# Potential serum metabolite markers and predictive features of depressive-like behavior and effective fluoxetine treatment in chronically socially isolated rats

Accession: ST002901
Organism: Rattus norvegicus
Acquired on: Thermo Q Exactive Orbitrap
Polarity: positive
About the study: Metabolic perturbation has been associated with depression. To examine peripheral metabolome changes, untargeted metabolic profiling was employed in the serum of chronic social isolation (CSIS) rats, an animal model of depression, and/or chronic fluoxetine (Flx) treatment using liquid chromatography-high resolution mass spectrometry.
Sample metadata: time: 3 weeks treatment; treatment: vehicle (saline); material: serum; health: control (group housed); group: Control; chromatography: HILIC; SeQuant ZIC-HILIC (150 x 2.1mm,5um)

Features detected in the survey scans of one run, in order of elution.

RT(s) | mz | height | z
531 | 82.0649 | 9.7e5 | -
531 | 80.0493 | 7.1e5 | -
531 | 90.4078 | 6.4e5 | -
531 | 173.1280 | 5.2e5 | -
531 | 827.6592 | 3.4e5 | -
531 | 829.7113 | 3.0e5 | -
531 | 830.7151 | 2.8e5 | -
531 | 650.4373 | 2.0e5 | -
531 | 79.0414 | 1.4e5 | -
535 | 717.5876 | 1.1e6 | -
535 | 622.4060 | 6.8e5 | -
535 | 759.6339 | 6.6e5 | -
535 | 829.6761 | 3.3e5 | -
535 | 225.0864 | 2.1e5 | -
535 | 209.0537 | 1.9e5 | -
535 | 83.0804 | 1.4e5 | -
538 | 675.5414 | 1.5e6 | -
541 | 609.4665 | 1.2e6 | -
541 | 84.0806 | 9.4e5 | -
541 | 60.4801 | 8.5e5 | -
541 | 237.1226 | 6.0e5 | -
541 | 85.0669 | 1.6e5 | -
545 | 84.0572 | 1.2e6 | -
545 | 86.0964 | 1.1e6 | -
545 | 223.1071 | 9.3e5 | -
545 | 140.0104 | 4.9e5 | -
545 | 124.9993 | 4.6e5 | -
548 | 536.3704 | 1.2e6 | -
548 | 542.3234 | 8.3e5 | -
548 | 130.5869 | 3.5e5 | -
548 | 104.1026 | 2.7e5 | -
548 | 91.9500 | 2.1e5 | -
548 | 71.0710 | 2.1e5 | -
551 | 508.3392 | 1.6e6 | 1
551 | 496.3991 | 4.4e5 | -
551 | 104.1034 | 2.0e5 | -
551 | 130.3338 | 2.0e5 | -
551 | 166.0610 | 1.2e5 | -
554 | 124.0831 | 1.5e6 | -
554 | 102.0548 | 7.9e5 | -
